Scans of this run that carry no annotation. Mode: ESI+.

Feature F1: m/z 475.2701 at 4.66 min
463.5342=13
458.2605=22
457.3602=100
439.3702=33
438.4972=33
431.0564=14
430.2095=53
428.8011=11
418.0708=14
417.0935=32
416.0298=24
414.9561=47
401.2520=14
393.4050=10
389.9437=21
355.2372=13
341.2956=15
215.2190=15

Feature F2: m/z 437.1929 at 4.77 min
428.2183=13
420.4283=5
419.3077=44
418.3718=18
402.3680=5
401.3584=6
396.1648=8
393.3365=6
392.4692=10
391.2190=6
379.0148=6
377.0352=23
375.3086=7
359.3176=5
324.9832=5
303.1723=100
210.1468=17
140.1232=7

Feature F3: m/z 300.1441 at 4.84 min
290.7626=6
283.2562=40
282.3050=100
270.7140=5
257.2237=8
253.2543=13
250.2282=5
244.1589=80
243.2971=8
240.1331=9
227.2369=5
200.1700=6

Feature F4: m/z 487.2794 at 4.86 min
478.2256=25
470.2234=18
469.3023=100
468.1621=28
451.4132=14
450.7703=11
444.0216=10
443.2160=30
441.5034=7
429.2208=37
428.2986=28
427.2198=27
402.8356=11
371.0779=9
368.9677=9
367.0599=11
357.2298=17
334.9972=8

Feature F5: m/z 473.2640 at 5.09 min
465.0252=6
463.8334=21
456.2670=11
455.2754=100
454.3958=24
437.3448=23
436.6722=8
432.1117=7
429.2776=8
417.3146=9
415.1817=17
413.0639=26
409.0406=8
395.1510=6
387.7336=6
380.0645=8
371.2803=8
353.1341=7

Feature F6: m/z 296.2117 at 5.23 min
279.2325=10
272.8378=15
242.1896=7
236.8574=15
224.2413=7
223.1228=100
222.1207=60
221.1210=8
220.0124=7
214.9547=9
212.9339=8
205.1124=35
204.1102=18
159.0496=9
111.9205=14
90.0582=6

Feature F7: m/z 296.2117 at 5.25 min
279.1594=100
223.1164=67
222.0762=29
221.1114=4

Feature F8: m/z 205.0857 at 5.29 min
205.0894=100
202.8089=8
163.1028=31
162.0993=46
161.0955=14
153.8113=9
148.9206=7
96.0165=8
93.0471=8

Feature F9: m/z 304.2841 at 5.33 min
287.2218=43
286.2690=27
256.2894=22
122.0509=100
118.1146=5

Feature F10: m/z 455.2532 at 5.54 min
438.1962=10
437.2483=58
436.4395=16
419.2527=14
414.1752=16
413.0911=5
411.2580=7
397.0282=18
396.0003=7
395.0548=29
392.0083=6
391.0495=5
369.8589=5
355.6778=100
347.3140=9
325.1183=4
321.1881=7
277.0699=5

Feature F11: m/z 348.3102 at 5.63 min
331.2730=5
330.2827=38
329.2166=4
304.3394=5
286.3284=6
260.2523=12
256.2433=100
165.9991=28
122.0401=22

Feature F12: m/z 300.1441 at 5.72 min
283.1876=87
282.2771=100
272.2209=12
269.0273=10
264.2334=17
254.3135=19
253.2042=17
240.0346=31
239.2711=13
232.1862=29
228.0983=14
225.0912=8
214.9897=33
200.1687=19
199.0741=41
177.1050=11
167.9968=12
128.1230=11

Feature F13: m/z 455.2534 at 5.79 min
438.2742=12
437.3482=27
436.3507=6
419.4312=12
414.0658=8
397.1349=14
395.0523=21
355.7315=100
347.1544=20
119.0779=4

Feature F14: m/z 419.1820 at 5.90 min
410.7147=21
402.2699=16
401.3293=100
400.3064=33
383.2717=29
382.4377=39
381.8065=10
374.9144=6
373.2733=18
359.3186=17
358.2589=9
321.0447=6
313.1033=10
303.1798=6
293.1506=12
275.0089=26
159.0156=49
149.0369=8

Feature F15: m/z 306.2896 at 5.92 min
287.2905=35
258.2571=7
257.2792=100
123.1375=9
122.0582=26

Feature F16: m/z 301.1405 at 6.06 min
283.2573=100
282.3197=43
273.1459=15
266.0034=12
265.1981=12
264.2281=13
259.9782=13
259.1067=25
258.0218=11
257.0373=10
255.1659=31
245.1720=32
243.1255=12
241.0727=54
240.1465=55
231.2896=12
177.1014=12
170.9825=10

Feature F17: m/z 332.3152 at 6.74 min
332.3115=69
315.2688=20
314.3566=19
270.2624=100
122.0820=10

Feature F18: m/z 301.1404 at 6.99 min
301.1375=81
283.2090=32
282.2699=21
259.2831=5
255.2212=33
254.2054=100
245.1410=22
241.1497=14
240.2001=17
231.1702=5
227.2148=5
187.1664=7
171.1906=6

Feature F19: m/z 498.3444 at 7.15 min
480.3473=28
479.3408=100
186.0920=8
185.0826=24
184.0568=74

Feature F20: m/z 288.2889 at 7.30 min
270.2549=11
106.0590=100
88.1020=23

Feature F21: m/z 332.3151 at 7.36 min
332.3196=100
314.3156=42
284.3165=96
270.2841=27
122.0746=38

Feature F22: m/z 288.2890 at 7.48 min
288.2923=100
106.0667=55
88.0764=15
70.0776=5

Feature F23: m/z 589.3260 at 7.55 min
580.9171=8
575.6893=5
572.4097=5
571.4077=66
570.4460=13
553.3284=11
531.1979=100
530.4418=12
529.3030=6
519.3160=5
518.4211=15
479.3293=4
411.2790=6
397.1657=7
339.2128=4
337.1806=12
311.2235=5
309.2113=11

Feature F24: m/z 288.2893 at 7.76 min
288.2921=100
276.0449=3
271.1631=7
270.2242=40
260.2745=3
230.1338=4
229.1599=3
227.2610=6
213.8179=4
178.0682=4
165.1288=6
106.0987=67

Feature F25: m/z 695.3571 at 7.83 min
686.8122=7
680.9637=7
678.3687=25
677.4174=18
676.4261=13
659.2704=25
657.3696=8
639.2694=88
638.4301=9
637.4266=25
635.1806=18
619.2457=8
610.2155=11
592.1779=16
575.2128=10
307.2161=7
185.0647=9
183.9991=100

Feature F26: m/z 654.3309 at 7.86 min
581.2393=10
525.1771=7
487.3149=5
463.2185=30
397.4581=5
358.2970=7
340.0546=6
247.1698=6
184.0733=100
104.1071=11

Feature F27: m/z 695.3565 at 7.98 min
678.4893=56
677.5923=72
676.8357=24
665.3263=18
659.3582=39
658.5251=20
657.3398=17
639.3624=100
638.4643=17
637.3302=38
636.4455=19
635.4603=21
610.2939=13
533.3570=19
415.2745=12
369.1793=16
307.2913=23
184.0179=94

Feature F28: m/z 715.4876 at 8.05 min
658.2823=100
657.4317=11
657.2921=7
655.4250=21
586.0943=6
569.9286=5
533.3447=8
482.5694=6
456.1768=9
443.1539=7
330.0547=6
284.2667=11
283.2642=8
244.8984=5
233.2678=6
184.0737=26
167.0456=6
103.9367=6

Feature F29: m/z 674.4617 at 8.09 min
657.3510=60
656.4260=10
639.3662=26
615.3306=5
602.0094=5
601.1828=100
583.3102=18
545.1724=98
527.2358=9
489.1115=5

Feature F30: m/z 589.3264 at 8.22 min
572.3384=16
571.4228=100
570.5364=24
557.4368=4
553.3115=19
545.1589=5
531.2258=32
530.3058=17
529.2269=16
507.4485=11
504.2989=43
491.5234=7
473.2672=5
447.4387=4
415.3338=6
370.2318=6
337.1480=5
309.1849=8

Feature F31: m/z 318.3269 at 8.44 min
316.6470=100
299.3855=12

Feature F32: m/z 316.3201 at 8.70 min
298.2891=41
297.3161=9
256.2539=20
187.1120=10
134.0692=100
106.0517=97
88.1143=20
74.0665=10
70.0880=5

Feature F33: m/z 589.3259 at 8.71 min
581.4261=46
489.2999=52
481.6869=46
447.3104=59
349.1990=78
336.7295=48
324.1410=47
309.2039=100
256.8951=40
250.8561=46
245.2223=34
214.1603=50
194.0478=37
164.9214=54
133.0665=34
128.9532=70

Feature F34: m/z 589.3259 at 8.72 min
572.3719=11
571.4684=100
570.6298=31
554.2953=7
553.3951=19
545.3593=12
531.3083=18
530.1825=17
529.2393=18
506.9882=7
503.2064=9
473.2554=8
461.3450=7
447.3440=7
435.2244=7
426.7258=7
415.2812=8
309.2428=8

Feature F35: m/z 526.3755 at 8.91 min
508.1889=27
507.4099=100
185.0966=9
184.1891=32

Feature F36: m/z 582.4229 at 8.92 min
526.2596=15
323.2120=12
322.2092=100
321.2058=85
298.0139=7
284.0160=6
283.9928=4
283.2632=18
266.1477=5
265.1443=7
104.1067=20

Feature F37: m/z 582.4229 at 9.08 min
322.2094=22
321.2060=16
283.2633=100
266.1473=5
265.1438=7
104.1068=7

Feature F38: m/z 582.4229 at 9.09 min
582.4209=4
565.3862=90
564.5103=11
563.4654=10
525.2224=5
524.3140=100
322.1897=18
321.1631=18
283.2272=36
266.0778=5
265.1074=6

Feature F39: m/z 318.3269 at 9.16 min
299.3719=40
134.0923=8
107.1311=30
106.1409=100
88.1102=25

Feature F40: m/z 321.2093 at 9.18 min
304.1556=30
303.2471=100
302.1416=28
289.3066=11
285.0743=29
280.1297=24
277.1206=17
275.3085=13
271.1966=12
265.2901=29
263.0611=12
261.3200=12
223.1537=15
215.1767=38
209.1074=31
203.1330=11
195.0910=64
133.1025=21

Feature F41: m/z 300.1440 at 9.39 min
283.2226=23
282.3013=100
281.2633=6
268.0819=5
258.2448=8
254.1628=22
244.1319=8
243.3000=4
240.1139=8
234.2527=4
226.2644=5
210.1244=7
207.0978=5
184.0462=5
168.1262=7

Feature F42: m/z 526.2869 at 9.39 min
526.2873=69
483.2469=4
482.3785=4
465.2347=100
198.0891=6
186.0778=5
185.0770=13
184.0733=45
167.9797=25
105.1102=5
104.1068=19

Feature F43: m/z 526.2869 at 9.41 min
509.4354=32
508.2953=43
507.4073=30
490.4797=5
482.3548=5
468.1474=6
465.9646=5
465.1850=100
327.1824=11
185.0443=5
184.0239=13

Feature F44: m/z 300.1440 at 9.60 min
283.1875=81
282.2628=100
272.3385=62
271.2454=7
264.1734=12
259.0230=4
244.2206=7
239.8718=16
232.1840=5
229.2141=4
212.0370=5
199.1634=14
196.2013=5
170.1827=4
72.0907=7

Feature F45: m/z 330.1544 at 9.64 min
313.1342=35
312.1859=100
311.2885=14
301.2307=11
298.1987=92
288.7574=12
273.2589=32
272.1447=32
271.1862=17
270.2808=75
257.2614=10
254.2827=10
251.1822=11
227.2790=23
207.1892=13
187.0371=19
186.0583=55
147.9752=46

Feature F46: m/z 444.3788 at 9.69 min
435.4995=13
427.4304=47
426.4218=71
425.7154=28
416.4302=39
409.2896=14
408.1430=22
400.0822=14
385.9901=36
385.0266=15
384.1082=25
378.7103=12
358.9713=20
311.3738=16
288.3365=19
260.2307=13
199.0205=16
185.1412=100

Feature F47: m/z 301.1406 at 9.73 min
301.1417=100
245.0780=1

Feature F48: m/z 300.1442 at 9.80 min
283.1458=15
282.2109=100
271.7274=6
241.9876=5
240.1072=4

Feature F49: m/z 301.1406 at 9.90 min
284.2069=22
283.2310=71
282.3176=91
273.3285=29
272.3144=100
270.2835=13
268.3256=12
259.2850=9
257.2390=5
255.2349=22
250.8394=8
245.0211=26
241.0950=23
213.0878=13
198.1747=12
189.2224=7
163.1181=6
153.1143=7

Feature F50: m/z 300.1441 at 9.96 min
283.1727=56
282.2689=100
281.2539=9
272.0741=46
268.2389=19
265.1107=4
264.2583=23
263.2169=9
256.1978=7
254.2081=4
244.2468=5
240.0428=17
226.2285=10
199.2015=10
168.1709=9
156.1922=7
111.0350=9

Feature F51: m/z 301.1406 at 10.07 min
283.2836=100
272.2791=80
265.2623=11
260.0690=7
255.2835=34
245.1567=41
244.1778=7
243.0187=7
241.2175=50
240.1436=88
233.1466=14
231.1819=9
200.9244=8
186.1004=8
184.1127=7
171.0632=14
163.1828=12
159.1026=9

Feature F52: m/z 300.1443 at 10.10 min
283.2410=43
282.2581=100
281.1770=11
271.3038=25
258.8782=13
258.0286=16
255.2589=8
254.2863=15
244.2838=9
242.1908=43
241.1894=14
240.0103=48
229.0758=9
199.1259=19
177.1719=9
130.0760=15
114.0688=11
108.1386=8

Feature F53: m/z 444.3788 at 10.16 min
342.2998=6
341.0159=5
325.3293=12
324.3250=6
311.2952=11
300.1455=13
271.2823=32
270.2786=41
262.2023=5
200.1389=5
185.1534=100
164.9214=5
157.1217=13
145.1041=7
128.9539=5

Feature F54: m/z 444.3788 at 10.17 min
435.8762=11
427.2950=42
426.1772=61
408.1855=12
388.1738=8
386.2829=17
385.0096=13
383.8188=14
362.7907=10
359.0128=10
342.3168=13
341.1525=9
325.2954=21
271.3319=29
270.3311=40
200.0993=9
185.1556=100
177.0565=11

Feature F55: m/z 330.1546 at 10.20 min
316.2231=15
313.1971=40
312.3859=100
311.3387=51
298.3045=24
288.2504=18
274.1215=30
273.0981=12
272.1621=54
271.0350=14
270.2744=60
269.2455=17
250.7793=17
244.9469=18
207.1181=28
205.8580=17
186.1766=65
145.1567=41

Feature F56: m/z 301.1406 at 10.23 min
284.2409=6
283.2717=100
273.3081=12
268.8235=11
260.1781=13
259.1895=11
258.0389=15
256.9232=16
255.2844=11
245.1494=59
242.9495=14
242.0559=9
241.0719=24
240.1898=54
227.1243=10
200.0991=8
175.0832=9
96.0647=8

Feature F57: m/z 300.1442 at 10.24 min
283.1532=70
282.2537=100
281.3513=6
272.2423=30
268.1791=9
265.2572=5
263.2009=13
258.9058=13
255.2475=13
254.3117=13
241.8035=11
240.9205=13
240.0398=27
227.1714=6
226.2104=8
214.9662=8
200.2475=6
175.1069=8

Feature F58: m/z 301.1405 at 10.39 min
284.1873=17
283.1919=80
282.3217=100
273.2146=9
272.2997=50
270.2299=14
259.2135=24
255.2152=22
245.1710=45
243.1643=10
241.0930=44
240.0826=31
213.1941=8
200.2435=11
189.2002=12
173.1881=11
171.1579=10
153.1773=15

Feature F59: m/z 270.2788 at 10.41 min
253.1169=38
252.1677=100
251.2277=28
242.2307=10
234.2687=13
233.1385=16
228.1967=22
227.1833=8
224.1580=17
210.2581=13
209.2256=8
193.2420=7
184.2018=10
180.0593=7
166.9974=10
151.0734=12
137.0999=6
124.0405=7

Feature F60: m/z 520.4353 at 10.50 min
503.3155=29
502.4940=100
501.7731=6
485.2640=4
464.3268=23
462.0972=5
326.2259=50
321.2484=9
280.2861=6
277.1342=9
264.2998=10
244.2238=62
226.1896=64
221.1407=5

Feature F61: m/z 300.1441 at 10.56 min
283.1697=17
282.2382=100
281.1334=5
272.2522=9
268.2882=40
264.1811=9
240.1679=11

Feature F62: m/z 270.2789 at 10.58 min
253.0784=28
252.2245=100
246.8584=14
234.1295=10
230.2661=8
229.1157=15
227.9755=19
212.1892=7
211.2175=6
210.1468=9
209.1500=10
202.2169=6
185.1610=14
184.1626=17
164.9979=9
155.0506=12
150.1696=5
136.1760=9

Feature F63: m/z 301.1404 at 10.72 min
283.1879=22
282.2214=17
269.1752=32
268.2655=100
257.0305=4
255.1519=6
245.0529=18
244.2031=4
243.0219=5
240.2142=19
227.1820=4

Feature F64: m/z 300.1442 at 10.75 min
283.2130=13
282.2955=44
281.6890=16
273.1252=5
268.2693=100
247.2951=4
242.0294=10
240.0002=16
229.2140=7
215.1756=5
200.1197=5
199.0289=6
106.1124=6
102.1194=5

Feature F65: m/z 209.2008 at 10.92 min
191.0682=91
182.2367=12
167.0074=57
149.0169=100
139.1610=11

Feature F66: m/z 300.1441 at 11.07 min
283.1795=97
282.2650=100
264.8318=13
258.2826=14
245.2689=17
242.0798=44
241.1548=26
239.9662=53
238.1804=19
212.2545=16
207.9634=12
204.9973=17
202.1106=10
199.2372=12
187.1549=11
179.1324=13
163.0638=12
111.0904=10

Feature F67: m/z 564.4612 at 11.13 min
547.3351=6
546.4378=41
321.1860=23
288.2675=5
270.2414=100

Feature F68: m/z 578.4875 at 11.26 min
561.4104=9
560.4460=44
559.4388=20
522.4455=16
520.4186=100
519.7676=7
302.2596=5
284.2532=5
270.2222=4

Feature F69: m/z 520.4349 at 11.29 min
503.2608=6
502.4216=31
464.3306=51
446.3262=4
326.2709=77
277.1142=16
244.2340=100
221.0739=8

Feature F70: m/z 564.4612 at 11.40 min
547.3553=7
546.4310=38
321.1650=24
270.2197=100

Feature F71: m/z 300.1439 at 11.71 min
283.1259=100
282.2806=89
281.2482=14
275.3174=14
268.1582=23
265.3271=29
245.0077=6
242.1438=42
240.7771=13
240.1068=54
225.2009=10
214.8248=15
171.1783=7
162.8203=7
161.1300=6
150.0629=16
135.1437=9
83.1103=7

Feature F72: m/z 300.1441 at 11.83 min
283.2072=88
282.1665=100
281.1254=48
272.3347=33
264.2388=9
258.2222=9
254.2756=38
242.2310=9
241.2859=17
240.1877=23
228.2083=10
214.9149=19
202.1864=10
199.1114=25
186.1378=8
169.0678=15
155.1343=8
153.1839=8

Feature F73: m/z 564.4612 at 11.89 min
546.4433=50
382.1925=15
321.1472=34
270.2412=100

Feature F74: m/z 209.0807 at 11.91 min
191.0261=91
182.1907=11
167.0108=53
149.0061=100
139.1368=10

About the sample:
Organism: Homo sapiens
Study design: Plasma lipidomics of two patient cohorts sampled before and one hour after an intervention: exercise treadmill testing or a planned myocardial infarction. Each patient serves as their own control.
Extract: modified Folch chloroform/methanol
Material: plasma
Method: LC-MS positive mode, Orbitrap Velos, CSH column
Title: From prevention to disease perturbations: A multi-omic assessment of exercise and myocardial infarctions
